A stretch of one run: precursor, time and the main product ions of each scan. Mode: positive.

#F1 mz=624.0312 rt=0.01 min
Very strong (over 50%) at m/z 622.028.
Medium (4 to 15%) at m/z 558.013 540.005 477.988.
Weak (up to 4%) at m/z 624.032 475.991 455.987 413.974 393.970.

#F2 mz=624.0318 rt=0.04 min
Very strong (over 50%) at m/z 622.028.
Medium (4 to 15%) at m/z 540.005 477.988.
Weak (up to 4%) at m/z 624.030 558.015 475.991 455.986 415.970 393.968.

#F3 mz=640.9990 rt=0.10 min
Very strong (over 50%) at m/z 602.017.
Strong (15 to 50%) at m/z 637.966 622.016 619.954 603.013 535.246 499.258 459.972 449.951 439.973 419.458 357.966 168.003 123.995.

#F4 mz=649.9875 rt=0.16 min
Very strong (over 50%) at m/z 622.029.
Strong (15 to 50%) at m/z 602.012.
Medium (4 to 15%) at m/z 578.813 518.005 497.095 496.496 424.930 351.392 349.972 318.873 287.954 271.099 212.014 168.990.

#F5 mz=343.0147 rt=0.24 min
Very strong (over 50%) at m/z 212.852.
Strong (15 to 50%) at m/z 261.929 214.850.
Medium (4 to 15%) at m/z 226.871 221.996 220.974 210.123 198.880 196.876 175.119 166.043 136.942 124.082 122.921.

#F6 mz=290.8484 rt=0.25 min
Very strong (over 50%) at m/z 122.925.
Strong (15 to 50%) at m/z 206.887.
Medium (4 to 15%) at m/z 289.133 243.134 226.090 208.884 188.134 187.090 168.102 150.083 129.005 124.924 123.091.
Weak (up to 4%) at m/z 130.045.

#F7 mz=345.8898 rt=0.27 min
Very strong (over 50%) at m/z 261.928.
Strong (15 to 50%) at m/z 263.929.
Medium (4 to 15%) at m/z 301.143 262.932 214.847 213.121 212.955 212.853 196.883 193.992 191.078 179.980 174.097 122.926.

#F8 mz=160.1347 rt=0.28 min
Very strong (over 50%) at m/z 160.134.
Strong (15 to 50%) at m/z 101.059.
Medium (4 to 15%) at m/z 114.069 112.113 102.060.
Weak (up to 4%) at m/z 146.140 144.138 143.067 117.060.

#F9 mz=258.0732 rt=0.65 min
Very strong (over 50%) at m/z 242.147 210.113 197.127 194.120 192.111 178.057 146.092 140.107 138.053 126.056 101.060.
Strong (15 to 50%) at m/z 198.115 165.088 132.105.

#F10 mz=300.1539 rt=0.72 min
Very strong (over 50%) at m/z 300.152 182.090 144.104 126.091.
Strong (15 to 50%) at m/z 298.171 282.141 222.074 194.081 178.088 158.116 156.105 139.086 138.092 120.075.

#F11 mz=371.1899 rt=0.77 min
Very strong (over 50%) at m/z 371.190.
Medium (4 to 15%) at m/z 369.170 353.181 268.128 254.131 242.113 226.107 200.102 194.116 166.089 146.118 146.093 144.102 101.060.

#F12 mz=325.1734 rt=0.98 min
Very strong (over 50%) at m/z 325.175 225.123.
Strong (15 to 50%) at m/z 323.159 207.113 205.096 164.071 125.071 120.083.
Medium (4 to 15%) at m/z 239.105 236.127 226.132 209.128 208.112 166.067.

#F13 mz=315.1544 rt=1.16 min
Very strong (over 50%) at m/z 315.155 313.176 271.165 254.104 218.081 208.094 170.119 154.089 152.068 136.076 110.075.
Strong (15 to 50%) at m/z 280.121 129.101 108.044.

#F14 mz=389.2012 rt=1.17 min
Very strong (over 50%) at m/z 389.200 299.170.
Strong (15 to 50%) at m/z 387.185 387.140 231.095 227.055 211.080 198.111 197.124 188.089 187.069 182.088 167.080 152.071.

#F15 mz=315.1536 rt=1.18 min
Very strong (over 50%) at m/z 313.173 271.164 267.173 254.105 208.095 192.101 164.106 150.090 136.075 108.081.
Strong (15 to 50%) at m/z 295.161 223.142 204.101 170.116.

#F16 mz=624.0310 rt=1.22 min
Very strong (over 50%) at m/z 622.029.
Medium (4 to 15%) at m/z 558.015 540.003 477.986.
Weak (up to 4%) at m/z 624.032 475.990 455.986 413.975 393.970.

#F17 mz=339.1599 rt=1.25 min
Very strong (over 50%) at m/z 239.102 223.106 221.093 211.104 193.098 176.081 164.071 152.069 136.075 129.102 126.053.
Strong (15 to 50%) at m/z 337.168 321.152 141.064.

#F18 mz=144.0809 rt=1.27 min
Very strong (over 50%) at m/z 144.079 117.058 115.054.
Strong (15 to 50%) at m/z 127.053 116.059 113.027 102.053.
Medium (4 to 15%) at m/z 141.060 131.040 130.055 129.060 128.053 126.040 118.066.

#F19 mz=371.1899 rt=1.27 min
Very strong (over 50%) at m/z 371.190.
Medium (4 to 15%) at m/z 369.164 353.177 311.170 283.140 268.124.
Weak (up to 4%) at m/z 351.161 284.149 271.134 236.096 209.095 147.080 130.050 110.060.

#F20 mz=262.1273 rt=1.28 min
Very strong (over 50%) at m/z 156.102.
Strong (15 to 50%) at m/z 260.088 220.115 202.098 200.104 190.085 174.061 159.068 157.104 148.074 144.101 138.098 100.078 98.095.

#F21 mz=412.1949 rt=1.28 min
Very strong (over 50%) at m/z 412.191 234.074.
Strong (15 to 50%) at m/z 410.189 410.148 288.143 286.145 270.131 226.119 217.091 198.111 178.089 156.025 144.079 126.093.

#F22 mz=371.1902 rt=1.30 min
Very strong (over 50%) at m/z 371.190.
Medium (4 to 15%) at m/z 369.201 369.174 353.176 283.138 271.142 268.125 250.116 243.133 200.103 197.128 164.071 147.076 144.079.

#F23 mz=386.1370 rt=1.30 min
Very strong (over 50%) at m/z 386.135.
Strong (15 to 50%) at m/z 384.210 340.184 299.169 242.113 182.064 156.102 144.081.
Medium (4 to 15%) at m/z 384.179 368.125 248.072 225.117 200.098 200.072.

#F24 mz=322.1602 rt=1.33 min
Very strong (over 50%) at m/z 322.161.
Strong (15 to 50%) at m/z 320.158 304.154 274.144 225.120 222.098 221.103 203.091 190.108 172.095 156.102 154.085 141.069 125.071.

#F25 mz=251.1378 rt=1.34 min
Very strong (over 50%) at m/z 251.136 121.077 106.066.
Strong (15 to 50%) at m/z 249.161 231.106 207.113 206.122 188.104 161.058 148.074 133.077 123.089 120.082 107.072.

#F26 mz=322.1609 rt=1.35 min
Very strong (over 50%) at m/z 322.164.
Strong (15 to 50%) at m/z 320.151 258.149 240.142 203.089 190.108 189.111 172.096 166.086 161.106 156.100 141.070 133.065 120.081.

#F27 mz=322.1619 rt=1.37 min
Very strong (over 50%) at m/z 322.163.
Strong (15 to 50%) at m/z 258.149 246.140 225.121 207.109 203.092 200.083 190.107 166.091 161.105 133.067 120.081 117.068 112.075.

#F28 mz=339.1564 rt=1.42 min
Very strong (over 50%) at m/z 337.176 321.151 239.101 221.092 197.025 149.072 120.082.
Strong (15 to 50%) at m/z 210.085 208.107 195.105 176.101 175.086 165.058 122.065.

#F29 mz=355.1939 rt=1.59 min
Very strong (over 50%) at m/z 355.195.
Medium (4 to 15%) at m/z 353.179 337.186 255.142 227.136 214.119 210.113 167.079 164.106 164.070 152.107 140.069 136.078 112.076.

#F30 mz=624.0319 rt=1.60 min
Very strong (over 50%) at m/z 622.029.
Medium (4 to 15%) at m/z 558.015 540.004.
Weak (up to 4%) at m/z 624.031 477.988 475.993 393.967.

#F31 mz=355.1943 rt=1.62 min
Very strong (over 50%) at m/z 355.197.
Medium (4 to 15%) at m/z 353.173 337.189 309.178 269.162 254.133 227.137 214.118 210.111 178.082 150.094 128.079 112.076 101.061.

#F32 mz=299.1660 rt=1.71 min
Very strong (over 50%) at m/z 299.170.
Strong (15 to 50%) at m/z 297.180 297.139 255.167 251.137.
Medium (4 to 15%) at m/z 253.154 239.140 208.034 183.075 180.066 162.054 157.077 136.077 116.070.

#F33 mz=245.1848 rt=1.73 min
Very strong (over 50%) at m/z 215.080 197.071.
Strong (15 to 50%) at m/z 198.073 170.060 162.053.
Medium (4 to 15%) at m/z 225.067 216.086 214.091 199.998 180.049 179.059 174.022 156.080 144.045.

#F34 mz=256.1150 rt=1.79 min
Very strong (over 50%) at m/z 162.056 158.119 130.066.
Strong (15 to 50%) at m/z 227.121 194.107 191.117 173.105 128.051 127.051 127.027 122.097 112.114 110.069 98.095.

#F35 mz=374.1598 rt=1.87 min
Very strong (over 50%) at m/z 374.164 356.150.
Strong (15 to 50%) at m/z 372.196 372.175 372.146 358.146 357.154 354.144 246.133 152.076 149.073 144.080 133.065 101.058.

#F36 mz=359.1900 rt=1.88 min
Very strong (over 50%) at m/z 359.190 152.073 140.070.
Strong (15 to 50%) at m/z 357.203 215.139 200.100 196.098 183.114 181.012 168.100 162.055 153.022 129.067 112.078.

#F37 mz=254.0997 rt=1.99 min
Very strong (over 50%) at m/z 171.011 152.999 130.065.
Strong (15 to 50%) at m/z 252.175 235.137 212.033 191.115 165.064 161.103 152.122 152.068 149.065 147.089 136.079.

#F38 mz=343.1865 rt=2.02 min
Very strong (over 50%) at m/z 343.185 183.063.
Strong (15 to 50%) at m/z 341.199 341.170 224.093 180.099 155.116 141.101.
Medium (4 to 15%) at m/z 200.140 198.111 185.090 182.087 164.070 152.072.

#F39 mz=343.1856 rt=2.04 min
Very strong (over 50%) at m/z 343.184.
Strong (15 to 50%) at m/z 341.170 224.091 201.120 200.139 186.122 185.091 183.063 180.100 164.070 124.040 106.029.
Medium (4 to 15%) at m/z 184.103 141.100.

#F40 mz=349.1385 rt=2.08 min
Very strong (over 50%) at m/z 347.155 331.133 258.105 228.077 205.091 199.026 167.081.
Strong (15 to 50%) at m/z 332.109 249.121 194.085 182.057 168.083 148.077 130.065.

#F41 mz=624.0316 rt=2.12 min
Very strong (over 50%) at m/z 622.029.
Medium (4 to 15%) at m/z 540.004 477.988.
Weak (up to 4%) at m/z 624.030 558.015 475.992 455.986 393.969.

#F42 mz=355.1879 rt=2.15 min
Very strong (over 50%) at m/z 355.193.
Strong (15 to 50%) at m/z 353.167 310.176 296.170 293.146 235.141 215.140 210.121 209.128 196.093 192.115 181.094 177.057 138.055.

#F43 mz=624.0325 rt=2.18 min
Very strong (over 50%) at m/z 622.029.
Medium (4 to 15%) at m/z 558.016 540.004 477.988.
Weak (up to 4%) at m/z 624.032 541.007 475.994 455.987 393.970.

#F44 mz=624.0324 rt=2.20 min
Very strong (over 50%) at m/z 622.029.
Medium (4 to 15%) at m/z 540.005 477.987.
Weak (up to 4%) at m/z 624.036 558.013 475.992 455.984 393.969.

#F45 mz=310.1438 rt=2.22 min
Very strong (over 50%) at m/z 310.146 146.027.
Strong (15 to 50%) at m/z 292.159 275.089 231.123 220.094 211.065 195.148 193.097 183.085 160.080 147.041 110.073 100.021.

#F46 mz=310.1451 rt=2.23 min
Very strong (over 50%) at m/z 310.146 146.028.
Strong (15 to 50%) at m/z 209.130 203.029 200.081 193.093 181.049 178.036 159.085 151.085 148.075 147.045 114.053 100.023.

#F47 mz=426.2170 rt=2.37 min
Very strong (over 50%) at m/z 426.222 424.209.
Strong (15 to 50%) at m/z 424.156 382.197 308.159 300.098 281.147 216.121 213.088 179.118 161.108 146.090 120.080 116.071.

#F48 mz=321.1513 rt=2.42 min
Very strong (over 50%) at m/z 321.153 203.092.
Strong (15 to 50%) at m/z 319.164 221.100 219.112 204.096.
Medium (4 to 15%) at m/z 303.140 210.122 189.053 185.084 181.096 164.070 160.094 136.076.

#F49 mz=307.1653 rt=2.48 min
Very strong (over 50%) at m/z 307.167.
Strong (15 to 50%) at m/z 305.144 273.120 264.134 246.122 225.079 217.097 216.118 207.111 206.086 173.059 146.077 129.024 116.071.

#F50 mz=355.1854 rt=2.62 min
Very strong (over 50%) at m/z 355.187.
Strong (15 to 50%) at m/z 353.203 353.171 309.178 293.090 253.165 225.121 190.084 136.077 112.076.
Medium (4 to 15%) at m/z 295.118 228.123 226.106 194.114.

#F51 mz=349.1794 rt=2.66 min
Very strong (over 50%) at m/z 349.179.
Medium (4 to 15%) at m/z 271.099 249.123 233.124 231.112 222.086 208.077 205.098 201.092 190.090 170.083 149.071 146.060 101.058.

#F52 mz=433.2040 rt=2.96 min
Very strong (over 50%) at m/z 433.202.
Medium (4 to 15%) at m/z 431.150 346.127 332.150 305.170 243.100 239.108 227.132 217.087 208.101 187.105 183.063 136.075 132.081.

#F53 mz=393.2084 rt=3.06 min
Very strong (over 50%) at m/z 393.206.
Strong (15 to 50%) at m/z 391.182.
Medium (4 to 15%) at m/z 359.160 291.129 263.140 249.156 249.126 194.078 185.165 138.060 136.074 126.056 120.081 116.069.

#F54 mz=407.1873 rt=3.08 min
Very strong (over 50%) at m/z 407.186 361.222.
Strong (15 to 50%) at m/z 405.200 349.183 328.192 285.128 201.122 129.103 110.072.
Medium (4 to 15%) at m/z 305.108 279.129 264.129 250.114 202.090.

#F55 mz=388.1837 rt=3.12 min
Very strong (over 50%) at m/z 388.189 370.172 177.044 159.032 141.023.
Strong (15 to 50%) at m/z 386.203 386.167 386.125 341.129 195.115 168.072 165.054 129.103 120.081.

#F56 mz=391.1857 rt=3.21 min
Very strong (over 50%) at m/z 391.186 273.123.
Medium (4 to 15%) at m/z 291.132 274.125 245.127 173.070.
Weak (up to 4%) at m/z 292.135 275.130 255.113 246.131 227.117 211.086 145.077 120.082.

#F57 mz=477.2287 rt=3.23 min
Very strong (over 50%) at m/z 477.229.
Medium (4 to 15%) at m/z 475.199 474.217 458.176 430.177 324.087 269.088 251.121 223.111 201.122 170.117 149.070 136.074 133.065.

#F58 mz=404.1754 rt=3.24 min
Very strong (over 50%) at m/z 386.170 133.065.
Strong (15 to 50%) at m/z 404.178 402.178 387.171 369.142 289.117 266.102 231.067 203.080 193.049 163.039.
Medium (4 to 15%) at m/z 224.099 191.071.

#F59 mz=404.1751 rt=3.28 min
Very strong (over 50%) at m/z 386.170 133.065.
Strong (15 to 50%) at m/z 402.192 387.173 344.150 320.147 266.102 246.085 191.068 164.068 163.035 151.041 144.100 120.084.

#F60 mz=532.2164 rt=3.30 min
Very strong (over 50%) at m/z 473.142.
Strong (15 to 50%) at m/z 474.145 275.090.
Medium (4 to 15%) at m/z 532.215 475.150 342.110 325.107 319.080 297.113 293.083 265.086 231.065.
Weak (up to 4%) at m/z 351.089 156.075.

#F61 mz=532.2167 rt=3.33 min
Very strong (over 50%) at m/z 473.142.
Strong (15 to 50%) at m/z 532.217 474.144 275.091.
Medium (4 to 15%) at m/z 530.250 530.205 475.146 342.110 325.104 297.112 213.121 181.097 129.103 120.085.

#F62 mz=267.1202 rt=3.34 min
Very strong (over 50%) at m/z 248.089 225.079 223.141 206.164 180.011 178.120 178.086 170.095 165.137 163.086 146.059 135.093 122.059 108.081.

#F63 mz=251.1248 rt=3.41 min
Very strong (over 50%) at m/z 251.128 153.137 149.070.
Strong (15 to 50%) at m/z 236.037 232.100 204.090 152.107 152.077 146.058 145.079 129.102 128.066 121.075 110.082.

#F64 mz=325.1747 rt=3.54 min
Very strong (over 50%) at m/z 323.195 223.144.
Strong (15 to 50%) at m/z 279.167 138.090.
Medium (4 to 15%) at m/z 289.152 265.155 224.145 205.136 181.099 163.087 161.107 156.101 150.055 124.074.

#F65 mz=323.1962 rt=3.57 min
Very strong (over 50%) at m/z 323.197 164.070.
Strong (15 to 50%) at m/z 321.181 303.168 276.205 243.152 223.142 222.146 204.137 182.081 168.111 161.108 138.091 136.076.

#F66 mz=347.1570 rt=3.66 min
Very strong (over 50%) at m/z 347.156 204.062.
Strong (15 to 50%) at m/z 285.072 267.064 247.142 222.075 145.068 137.023.
Medium (4 to 15%) at m/z 345.185 345.141 239.068 230.128 187.142 175.040.

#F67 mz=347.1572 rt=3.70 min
Very strong (over 50%) at m/z 347.157.
Strong (15 to 50%) at m/z 345.146 327.093 267.065 249.123 247.142 239.063 204.063 197.122 161.083 160.085 152.107 130.066 120.080.

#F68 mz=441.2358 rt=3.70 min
Very strong (over 50%) at m/z 316.153.
Strong (15 to 50%) at m/z 317.155 243.124.
Medium (4 to 15%) at m/z 441.241 306.178.
Weak (up to 4%) at m/z 299.132 298.143 253.116 244.128 188.069 178.083 136.076 126.092 110.072.

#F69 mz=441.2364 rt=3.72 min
Very strong (over 50%) at m/z 316.153.
Strong (15 to 50%) at m/z 317.156 243.124.
Medium (4 to 15%) at m/z 441.240 244.130 126.094.
Weak (up to 4%) at m/z 439.230 299.123 298.143 227.108 200.101 164.070 123.044 110.073.

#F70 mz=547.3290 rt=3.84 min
Very strong (over 50%) at m/z 545.259 545.209 428.199 325.110 307.161 302.080 255.111 242.091 229.116 205.096 199.117 196.095 167.081 133.088.

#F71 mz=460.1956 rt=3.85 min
Very strong (over 50%) at m/z 460.195 306.133.
Strong (15 to 50%) at m/z 415.294 324.142 206.080 180.102 137.060.
Medium (4 to 15%) at m/z 360.139 332.224 311.088 307.135 292.117 280.154 181.105.

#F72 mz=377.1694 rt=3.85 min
Very strong (over 50%) at m/z 377.166 346.147 345.142 332.195 287.138 286.191 285.121 120.081.
Strong (15 to 50%) at m/z 286.129 227.115 213.104 187.140 164.071 135.045.

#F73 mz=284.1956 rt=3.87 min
Very strong (over 50%) at m/z 284.194.
Strong (15 to 50%) at m/z 266.185 206.116 187.124 185.130 183.148 183.084 166.056 165.059 146.093 140.141 135.088 120.086 114.128.

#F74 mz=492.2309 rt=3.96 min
Very strong (over 50%) at m/z 492.233 474.219 307.128.
Strong (15 to 50%) at m/z 490.259 475.225 349.137 289.121.
Medium (4 to 15%) at m/z 315.098 298.107 264.119 263.138 229.148 215.138 180.100.

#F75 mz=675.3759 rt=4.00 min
Very strong (over 50%) at m/z 399.152 287.146 177.111 137.061 133.086.
Strong (15 to 50%) at m/z 673.261 372.112 299.139 243.133 208.100 175.098 156.076 133.066 111.043.

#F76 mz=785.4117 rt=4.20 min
Very strong (over 50%) at m/z 785.413.
Weak (up to 4%) at m/z 783.305 783.209 633.205 466.212 451.212 430.196 420.165 316.117 285.127 274.107 182.078 177.111 133.085.

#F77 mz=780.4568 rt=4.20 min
Very strong (over 50%) at m/z 763.427 177.111 133.086.
Strong (15 to 50%) at m/z 780.455 764.439 287.146 261.130 221.139 182.081 175.097 155.071 137.060 99.044.
Medium (4 to 15%) at m/z 305.155.

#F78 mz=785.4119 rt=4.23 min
Very strong (over 50%) at m/z 785.413.
Medium (4 to 15%) at m/z 182.081.
Weak (up to 4%) at m/z 783.269 595.218 511.160 479.177 434.168 433.192 432.214 337.180 303.117 212.090 180.100 156.078.

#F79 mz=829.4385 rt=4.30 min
Very strong (over 50%) at m/z 829.439.
Weak (up to 4%) at m/z 644.015 505.228 450.228 415.188 293.183 291.169 288.121 273.158 211.097 180.100 133.085 126.093 114.101.

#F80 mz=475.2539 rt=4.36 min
Very strong (over 50%) at m/z 475.254 180.102.
Strong (15 to 50%) at m/z 350.170.
Medium (4 to 15%) at m/z 415.234 351.173 290.148 183.075 181.105 171.075 153.067 125.071.
Weak (up to 4%) at m/z 473.240 347.159 261.143.

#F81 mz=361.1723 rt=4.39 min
Very strong (over 50%) at m/z 361.172 204.063.
Strong (15 to 50%) at m/z 273.118 170.060.
Medium (4 to 15%) at m/z 359.193 359.165 301.115 274.139 241.097 232.102 205.064 202.087 148.075 126.091.

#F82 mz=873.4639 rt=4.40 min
Very strong (over 50%) at m/z 873.468.
Medium (4 to 15%) at m/z 305.179 182.081 180.103 164.069.
Weak (up to 4%) at m/z 871.386 560.130 535.270 534.250 534.219 484.248 347.149 183.084 166.091.

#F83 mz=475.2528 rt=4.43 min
Very strong (over 50%) at m/z 475.253 180.102.
Strong (15 to 50%) at m/z 460.303 350.168 308.152 269.133 244.095 196.107 183.073 171.076 151.036 120.082 116.071.
Medium (4 to 15%) at m/z 189.056.

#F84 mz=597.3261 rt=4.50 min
Very strong (over 50%) at m/z 597.325 472.242 345.179.
Strong (15 to 50%) at m/z 473.246 470.263 305.187 290.132 180.101 166.085.
Medium (4 to 15%) at m/z 474.255 471.262 346.182 344.168 126.092.

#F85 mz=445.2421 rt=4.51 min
Very strong (over 50%) at m/z 180.101.
Strong (15 to 50%) at m/z 301.154 141.065.
Medium (4 to 15%) at m/z 426.236 318.150 317.150 299.135 297.146 271.099 251.135 181.105 142.068 133.063 126.091.

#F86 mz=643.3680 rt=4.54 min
Very strong (over 50%) at m/z 305.186 180.102.
Strong (15 to 50%) at m/z 306.189 166.086.
Medium (4 to 15%) at m/z 245.165 181.104 168.102 138.092.
Weak (up to 4%) at m/z 307.192 246.168 167.090.

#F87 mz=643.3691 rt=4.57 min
Very strong (over 50%) at m/z 305.186.
Strong (15 to 50%) at m/z 306.189 180.102 166.086.
Medium (4 to 15%) at m/z 245.164 181.105 168.102 138.091.
Weak (up to 4%) at m/z 167.091.

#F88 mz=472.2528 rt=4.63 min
Very strong (over 50%) at m/z 347.170.
Strong (15 to 50%) at m/z 472.251 348.174 180.102.
Medium (4 to 15%) at m/z 368.197 346.182 345.178 329.161 303.177 301.166 182.090 171.075 168.078 126.091.

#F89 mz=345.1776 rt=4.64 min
Very strong (over 50%) at m/z 327.165 206.081.
Strong (15 to 50%) at m/z 283.098 241.082 231.065 230.152 223.107 189.054 184.043 180.104 179.117 162.088 149.060 143.084.

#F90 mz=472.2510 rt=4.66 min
Very strong (over 50%) at m/z 347.169.
Strong (15 to 50%) at m/z 472.248 348.171 345.180 181.099 180.102.
Medium (4 to 15%) at m/z 303.173 301.163 246.118 210.112 171.075 166.085 126.091 124.076.

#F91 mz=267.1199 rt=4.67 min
Very strong (over 50%) at m/z 225.122 207.112.
Strong (15 to 50%) at m/z 253.116 236.109 235.105 208.113 166.122 161.105 120.079.
Medium (4 to 15%) at m/z 267.119 226.135 192.041 163.113 138.095.

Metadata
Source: Homo sapiens
MS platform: maXis
Method: aqueous extract, maXis
Material: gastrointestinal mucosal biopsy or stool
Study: Human dataset
Accession: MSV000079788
